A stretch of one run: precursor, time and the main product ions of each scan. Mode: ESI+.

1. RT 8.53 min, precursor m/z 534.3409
Vs [70-100%]: 534.341. M [10-30%]: 120.084 222.108 422.213 478.283. W [0-10%]: 127.077 132.098 155.006 193.102 223.115 225.139 258.165 260.121 269.942 282.201 282.282 285.235 307.136 315.858 334.863 349.022 386.841 422.251 423.223 424.220 465.219 470.129 532.425.

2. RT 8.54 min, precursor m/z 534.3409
Vs [70-100%]: 534.341. M [10-30%]: 422.219. W [0-10%]: 134.068 135.125 166.044 189.071 203.154 219.110 249.124 258.076 277.138 279.157 310.998 322.174 333.243 335.225 357.837 366.148 378.357 423.222 468.440 478.283 479.286 500.685 508.831 525.366 528.706 532.415.

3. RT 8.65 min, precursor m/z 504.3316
Vs [70-100%]: 504.330. S [30-70%]: 392.206. M [10-30%]: 109.066 111.109 123.086 169.994 171.081 179.072 181.122 194.054 197.083 208.136 223.166 236.129 237.131 387.248 393.209 423.209 501.383 502.314. W [0-10%]: 82.977 155.106 166.085 171.154 186.068 289.133 336.138 461.365.

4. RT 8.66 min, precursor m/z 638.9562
Vs [70-100%]: 581.242 637.305. S [30-70%]: 117.091 215.151. M [10-30%]: 108.090 137.108 157.103 166.099 175.135 186.126 197.118 206.141 215.185 233.179 273.195 349.271 371.234 382.285 408.250 447.288 449.327 466.258 505.341 525.178 563.380 581.317 582.247 583.242.

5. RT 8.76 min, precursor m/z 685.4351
Vs [70-100%]: 685.437. S [30-70%]: 184.075. M [10-30%]: 118.097 119.095 177.111 179.804 181.163 190.094 194.125 198.087 204.099 267.238 273.037 283.140 284.265 292.237 326.132 333.231 355.236 417.259 468.741 510.469 546.338 547.482 608.430 629.421 657.447 683.445.

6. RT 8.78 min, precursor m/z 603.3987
Vs [70-100%]: 603.399. S [30-70%]: 361.210 409.271 543.374. M [10-30%]: 117.079 175.077 210.190 234.136 279.207 304.962 325.214 331.181 343.237 387.262 387.292 388.271 389.198 390.208 410.267 491.280 492.274 493.240 499.384 506.838 517.320 519.331 521.404 544.381.

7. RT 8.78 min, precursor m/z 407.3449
Vs [70-100%]: 407.344. S [30-70%]: 184.074. M [10-30%]: 264.269 265.271. W [0-10%]: 81.071 107.087 125.007 129.088 139.020 142.962 156.144 162.051 165.092 171.901 185.010 193.823 197.064 223.121 233.118 264.780 292.291 312.289 347.248 364.975 368.391 384.160 403.907 405.264.

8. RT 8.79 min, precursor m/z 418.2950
Vs [70-100%]: 418.295. S [30-70%]: 306.172. M [10-30%]: 121.101 125.004 129.050 153.050 154.994 183.070 184.075 184.123 190.163 304.159. W [0-10%]: 109.100 133.106 135.078 141.105 189.011 207.092 215.068 223.094 252.123 261.163 268.950 283.264 307.167 309.177 362.242 382.226.

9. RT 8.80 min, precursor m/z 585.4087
Vs [70-100%]: 421.258. S [30-70%]: 262.147 280.156 397.364 422.264. M [10-30%]: 109.105 117.041 140.871 175.111 232.131 234.149 235.135 244.130 251.133 252.277 260.126 278.138 281.145 298.167 309.205 322.167 327.210 335.191 386.227 398.376 408.788 528.327 583.365.

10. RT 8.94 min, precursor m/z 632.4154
Vs [70-100%]: 632.415. M [10-30%]: 460.267 572.390 630.403. W [0-10%]: 64.899 89.967 119.084 155.116 251.096 262.146 281.165 284.122 293.111 299.140 308.150 309.156 330.148 361.150 460.350 477.298 506.347 517.295 520.291 521.301 554.419 573.394 574.402 629.414.

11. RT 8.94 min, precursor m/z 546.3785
Vs [70-100%]: 546.378. S [30-70%]: 225.078 434.253. M [10-30%]: 179.071 226.080 235.136 304.117 322.132 322.157 325.096 377.197 489.314 543.378. W [0-10%]: 101.061 136.109 186.093 205.097 206.078 237.111 265.120 272.781 339.250 378.237 418.268 435.257 435.347 489.390 543.231.

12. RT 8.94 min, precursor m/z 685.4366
Vs [70-100%]: 685.435. M [10-30%]: 184.075 452.256 607.432. W [0-10%]: 120.964 173.136 184.043 219.175 235.157 277.211 278.159 299.138 300.155 301.222 318.173 334.183 336.171 337.203 387.207 403.293 404.392 421.224 445.277 515.242 547.486 552.339 628.378 629.419.

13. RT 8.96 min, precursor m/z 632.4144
Vs [70-100%]: 632.417. M [10-30%]: 460.267 461.271 520.287 572.391 573.400 576.385 629.417. W [0-10%]: 179.104 190.166 205.103 248.112 251.088 252.096 261.164 262.147 309.158 348.147 357.003 362.402 387.153 403.208 408.162 464.259 484.311 524.296 570.384 630.400.

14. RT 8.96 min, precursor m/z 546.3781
Vs [70-100%]: 546.378. S [30-70%]: 225.076 434.250. M [10-30%]: 207.067 223.101 258.151 276.158 304.160 322.130 378.226. W [0-10%]: 107.088 133.063 153.094 175.110 188.139 189.150 192.068 211.243 216.143 221.113 239.133 267.166 320.154 324.122 435.264 484.022 543.410 544.510.

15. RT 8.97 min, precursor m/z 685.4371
Vs [70-100%]: 685.435. M [10-30%]: 184.077 336.180 552.341 607.430. W [0-10%]: 135.948 137.070 161.094 179.146 193.124 228.174 243.140 244.173 249.162 288.204 317.064 360.180 362.152 401.212 421.257 435.268 449.305 452.268 575.273 608.376 608.419 629.414 630.416.

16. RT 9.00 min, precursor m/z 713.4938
Vs [70-100%]: 575.506. S [30-70%]: 334.166 352.178 576.510. M [10-30%]: 107.974 111.042 117.140 123.121 164.011 173.139 186.079 217.128 238.015 257.112 263.241 301.211 304.168 332.150 333.192 353.181 415.179 446.294 482.004 573.488 654.404 655.431 656.419 658.419.

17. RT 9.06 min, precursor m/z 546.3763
Vs [70-100%]: 546.374. S [30-70%]: 243.090 322.166 432.234. M [10-30%]: 148.091 149.068 156.087 170.053 180.076 181.100 193.085 205.080 211.099 223.118 228.107 276.159 278.785 286.232 290.133 291.106 308.177 331.239 334.321 347.300 416.234 434.257 489.326 544.366.

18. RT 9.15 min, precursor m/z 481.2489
Vs [70-100%]: 481.248. M [10-30%]: 88.037 117.071 137.130 143.088 171.079 179.087 197.069 201.094 208.918 213.061 215.071 235.053 255.105 268.181 271.141 275.076 292.089 293.979 304.269 309.176 314.150 315.370 317.152 320.115 365.196 366.192 370.273.

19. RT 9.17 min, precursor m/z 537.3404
Vs [70-100%]: 537.340. S [30-70%]: 193.050 213.076 365.192 425.213. M [10-30%]: 47.950 139.075 166.044 168.078 185.085 195.063 209.116 210.037 225.109 236.128 254.140 259.127 264.267 265.275 282.282 284.293 296.156 366.265 398.396 408.294 419.264 476.304 535.330.

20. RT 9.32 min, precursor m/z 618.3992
Vs [70-100%]: 211.098. S [30-70%]: 365.193 477.994 540.004. M [10-30%]: 115.083 115.102 176.126 184.072 186.082 207.098 246.149 248.132 264.268 286.956 291.938 294.132 374.027 413.978 421.255 429.279 446.249 455.988 476.005 499.330 532.346 558.022 615.585 618.405.

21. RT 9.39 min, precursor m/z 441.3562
Vs [70-100%]: 441.355. M [10-30%]: 120.078 121.103 124.097 125.022 125.097 138.073 139.114 147.115 157.102 185.042 195.079 199.117 205.191 263.998 279.240 313.164 318.183 324.193 328.189 372.387 425.211. W [0-10%]: 167.036 184.080 225.049 263.165 331.116 438.375.

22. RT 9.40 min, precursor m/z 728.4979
Vs [70-100%]: 184.075. S [30-70%]: 117.093 175.133 186.126 337.272 728.492. M [10-30%]: 99.086 144.129 187.130 218.125 233.175 244.170 323.152 360.753 364.171 383.190 549.176 585.533 589.529 589.545 597.520 669.452 685.430 686.430 724.437 725.448 725.559 726.542.

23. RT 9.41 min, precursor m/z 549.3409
Vs [70-100%]: 185.082 264.269 549.340. S [30-70%]: 139.077 167.071 183.068 491.333. M [10-30%]: 121.066 137.063 184.069 186.085 201.078 225.079 227.090 252.266 265.070 278.286 282.282 376.189 377.195 379.208 411.389 437.215 439.228 489.325 491.397 534.518 547.376.

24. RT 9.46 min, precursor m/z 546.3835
Vs [70-100%]: 546.377. S [30-70%]: 167.071 185.081 434.252. M [10-30%]: 139.076 183.068 186.086 191.070 209.079 245.102 371.268 432.238 437.212 489.322 544.363 544.420. W [0-10%]: 91.056 203.107 225.078 227.094 269.108 314.174 358.161 433.240 483.411 488.304 543.429 544.310.

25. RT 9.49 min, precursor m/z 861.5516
Vs [70-100%]: 471.238 527.302. S [30-70%]: 415.178 416.178 472.241 528.306 563.225 581.241 605.545 619.293. M [10-30%]: 149.060 184.074 185.077 443.300 473.239 546.376 546.845 582.252 583.368 599.511 600.502 637.302 675.364 676.369 731.420 757.077 843.650 858.586.

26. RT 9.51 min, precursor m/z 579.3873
Vs [70-100%]: 577.371 579.384. S [30-70%]: 465.244. M [10-30%]: 84.072 87.046 105.069 109.104 111.048 133.069 179.140 180.077 184.083 244.160 249.152 264.276 325.328 353.114 393.193 424.305 438.383 465.296 466.255 467.265 468.255 469.272 491.352 540.327 563.976.

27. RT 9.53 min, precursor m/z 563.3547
Vs [70-100%]: 197.082 563.358. S [30-70%]: 179.072 503.331. M [10-30%]: 83.048 111.852 118.075 135.080 151.077 153.098 169.093 177.092 178.105 184.067 187.067 199.089 234.081 263.126 268.852 282.285 391.209 392.215 403.188 409.226 451.230 483.366 504.338 561.311.

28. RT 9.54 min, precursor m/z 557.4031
Vs [70-100%]: 177.089. S [30-70%]: 193.121 197.083 221.043 309.203. M [10-30%]: 95.087 118.090 121.110 136.080 141.055 151.052 151.078 169.050 169.085 195.066 198.085 207.133 237.149 239.058 241.070 252.274 281.175 337.234 403.199 413.286 441.320 442.326 515.328.

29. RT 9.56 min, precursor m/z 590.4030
Vs [70-100%]: 590.402. M [10-30%]: 130.159 153.089 177.092 187.146 259.166 310.313 476.325 478.280 479.281 479.310 515.331. W [0-10%]: 96.055 118.062 170.048 178.092 182.050 184.083 197.086 199.132 219.122 350.174 463.313 496.965 533.390 577.468 587.365 588.469.

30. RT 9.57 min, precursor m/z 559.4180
Vs [70-100%]: 177.090. S [30-70%]: 193.120 403.204. M [10-30%]: 179.090 180.199 183.146 197.082 199.096 209.148 223.062 233.210 281.171 309.207 337.233 347.150 353.236 404.221 448.268 449.273 459.271 460.270. W [0-10%]: 191.137 252.192 276.199 441.319 485.278 485.392 514.366.

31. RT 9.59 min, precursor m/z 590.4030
Vs [70-100%]: 590.400. S [30-70%]: 177.090. M [10-30%]: 98.068 117.088 153.057 181.085 193.121 226.121 237.142 239.111 278.175 279.121 281.175 309.203 309.335 310.313 311.299 335.158 366.154 478.285 479.269 487.342 515.331 529.525 530.376 588.401 588.464 588.557.

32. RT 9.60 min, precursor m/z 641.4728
Vs [70-100%]: 280.155. S [30-70%]: 234.151. M [10-30%]: 207.141 262.143 281.157 477.318. W [0-10%]: 101.075 115.087 133.101 161.134 175.130 177.114 206.157 214.122 216.101 223.100 235.149 241.106 251.142 260.168 263.147 283.122 298.171 320.156 322.168 478.318 586.409 639.433.

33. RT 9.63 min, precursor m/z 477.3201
Vs [70-100%]: 477.319. S [30-70%]: 153.055 365.193. M [10-30%]: 236.130 253.074 366.197. W [0-10%]: 88.061 95.085 125.060 133.099 163.213 183.138 187.143 206.114 238.276 239.084 253.052 291.120 302.150 307.119 363.170 365.279 366.245 417.314 417.373 418.300 432.531 442.493.

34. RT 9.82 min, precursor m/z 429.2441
Vs [70-100%]: 179.001 213.008. S [30-70%]: 180.981 194.997 197.011 198.017 198.994 210.994 214.988 229.003 281.065. M [10-30%]: 164.986 179.999 181.977 192.981 195.995 196.982 214.004 215.986 230.977 232.997 247.017 247.064 279.088 280.055 283.075 427.258 427.298.

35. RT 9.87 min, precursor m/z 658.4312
Vs [70-100%]: 658.428. S [30-70%]: 228.137 292.154 599.432 655.465. M [10-30%]: 137.058 219.141 246.151 247.162 252.126 290.147 293.156 309.188 336.183 363.265 386.237 417.276 436.267 465.329 519.461 546.301 548.328 576.456 577.468 596.434 598.412 600.439 656.468.

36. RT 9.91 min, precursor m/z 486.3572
Vs [70-100%]: 486.359. S [30-70%]: 374.233 375.236. M [10-30%]: 91.054 119.886 124.119 135.078 135.122 136.120 137.056 164.080 181.091 194.120 262.105 287.239 299.826 321.127 337.210 349.192 374.193 377.199 381.441 470.482 483.370. W [0-10%]: 233.222 277.290 447.344 478.453.

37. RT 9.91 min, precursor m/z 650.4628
Vs [70-100%]: 650.463. S [30-70%]: 312.326 380.211 538.336 647.420 648.425. M [10-30%]: 143.090 179.109 207.140 233.176 235.168 247.133 263.132 264.272 270.831 275.150 281.144 303.305 306.135 313.332 324.154 334.149 382.221 408.208 418.263 486.362 494.354 604.462.

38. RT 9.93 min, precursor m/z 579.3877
Vs [70-100%]: 579.388. M [10-30%]: 465.244 466.249 467.264 577.374. W [0-10%]: 96.080 110.033 123.088 125.100 153.131 191.104 196.077 207.065 225.103 236.136 243.077 279.845 281.167 282.278 355.141 362.227 377.402 411.201 467.219 522.199 537.357 576.413 577.606.

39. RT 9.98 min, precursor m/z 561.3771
Vs [70-100%]: 561.373. S [30-70%]: 515.321 559.380. M [10-30%]: 123.120 237.114 249.124 260.139 269.311 281.297 282.279 309.331 310.310 334.110 362.234 378.198 378.341 447.233 448.319 449.257 450.245 513.194 517.324 517.399 521.404 543.211 549.618 559.443 559.520.

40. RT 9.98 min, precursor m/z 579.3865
Vs [70-100%]: 577.373 579.387. S [30-70%]: 409.185 465.252 467.266. M [10-30%]: 95.086 124.088 148.084 185.020 223.140 238.263 242.279 269.145 280.151 289.223 314.269 322.088 347.218 377.252 381.265 437.189 459.372 466.244 505.297 521.323 523.336 539.289 576.866.

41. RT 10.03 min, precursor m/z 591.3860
Vs [70-100%]: 591.386. S [30-70%]: 310.314 479.264. M [10-30%]: 121.105 122.068 193.052 210.925 211.062 229.070 304.157 311.312 367.138 459.329 480.261 481.264 531.370 545.352 588.549 589.356 589.390 589.552. W [0-10%]: 149.060 165.051 216.186 239.093 247.238 290.144 341.209.

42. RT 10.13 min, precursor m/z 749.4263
Vs [70-100%]: 184.075. S [30-70%]: 334.168 415.177 527.302 528.315 605.555 606.557. M [10-30%]: 87.042 95.089 129.159 215.159 233.180 233.869 249.162 288.159 317.163 385.271 387.284 408.236 410.237 417.208 471.235 472.240 473.250 575.512 687.492 745.500 747.510.

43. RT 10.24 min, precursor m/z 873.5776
Vs [70-100%]: 873.575. S [30-70%]: 184.074 813.556 814.563. M [10-30%]: 207.994 223.766 266.014 289.978 334.172 336.163 341.299 347.182 349.166 355.153 365.120 405.256 451.228 465.249 527.299 539.295 549.330 575.505 650.329 680.452 756.497 794.544 860.611 869.586.

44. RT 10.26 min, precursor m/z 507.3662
Vs [70-100%]: 507.370. M [10-30%]: 395.240 505.354. W [0-10%]: 112.020 137.054 192.953 199.176 211.058 212.064 212.238 231.255 242.207 257.141 267.121 281.097 282.178 282.288 337.184 393.225 396.256 405.415 408.334 448.412 452.306 471.698 487.377 491.441 505.452.

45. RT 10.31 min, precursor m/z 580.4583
Vs [70-100%]: 264.124. S [30-70%]: 163.112 190.125 192.142 220.099 262.107. M [10-30%]: 107.053 138.094 150.095 151.092 179.077 187.870 189.057 191.108 191.131 208.132 218.116 225.077 234.119 236.134 237.122 238.108 239.112 263.113 265.124 276.163 280.125 352.253.

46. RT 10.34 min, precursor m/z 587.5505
Vs [70-100%]: 587.547. M [10-30%]: 211.063 211.095 223.100. W [0-10%]: 93.076 121.103 135.081 151.148 184.072 193.047 207.099 209.079 225.088 237.090 251.171 255.226 266.154 269.110 304.151 312.303 313.267 331.822 419.260 441.285 500.245 545.357 582.538 584.896.

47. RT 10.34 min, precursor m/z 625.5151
Vs [70-100%]: 622.029. S [30-70%]: 455.194 623.043. M [10-30%]: 115.088 116.071 141.166 154.915 192.139 239.059 264.122 264.271 284.299 300.291 334.296 335.209 343.073 399.132 455.980 477.993 511.262 512.261 531.173 540.013 541.008 545.429 558.017 623.105 623.380.

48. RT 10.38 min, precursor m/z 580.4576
Vs [70-100%]: 264.123 497.280. S [30-70%]: 190.125 192.139 498.283 539.325. M [10-30%]: 99.102 109.067 121.066 163.113 185.938 192.213 209.122 218.120 220.136 232.133 236.134 247.138 265.128 266.131 363.174 364.170 411.183 441.215 442.223 470.272 499.291 540.331.

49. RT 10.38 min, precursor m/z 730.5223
Vs [70-100%]: 184.075. S [30-70%]: 730.522. M [10-30%]: 84.045 95.090 108.088 124.085 242.284 251.237 279.086 561.329 588.531 589.472 589.519 591.532 604.459 618.399 727.962 728.506. W [0-10%]: 50.019 157.117 219.216 227.096 280.101 299.131 489.270 592.540 617.384 728.966.

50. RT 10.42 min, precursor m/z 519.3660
Vs [70-100%]: 519.364. S [30-70%]: 307.111 407.246. M [10-30%]: 207.175 251.045 363.172 364.177 408.245. W [0-10%]: 94.030 95.054 125.086 165.194 165.921 166.088 189.165 193.124 235.165 237.142 249.105 253.181 281.353 295.125 308.113 374.823 391.346 409.256 419.233 461.355.

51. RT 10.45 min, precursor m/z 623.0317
Vs [70-100%]: 264.270 540.010 623.030. S [30-70%]: 115.091 393.973 475.990 477.988 620.372 620.442 620.570 621.431. M [10-30%]: 89.991 115.966 189.117 237.215 248.976 255.159 315.965 342.229 377.179 385.322 393.800 494.342 513.546 558.011 560.401 579.151 619.400.

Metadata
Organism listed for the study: Homo sapiens
Instrument: maXis
Preparation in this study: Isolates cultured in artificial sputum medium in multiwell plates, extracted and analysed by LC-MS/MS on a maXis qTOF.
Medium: artificial sputum medium
Material: culture
Title: CF Strains ASM Media
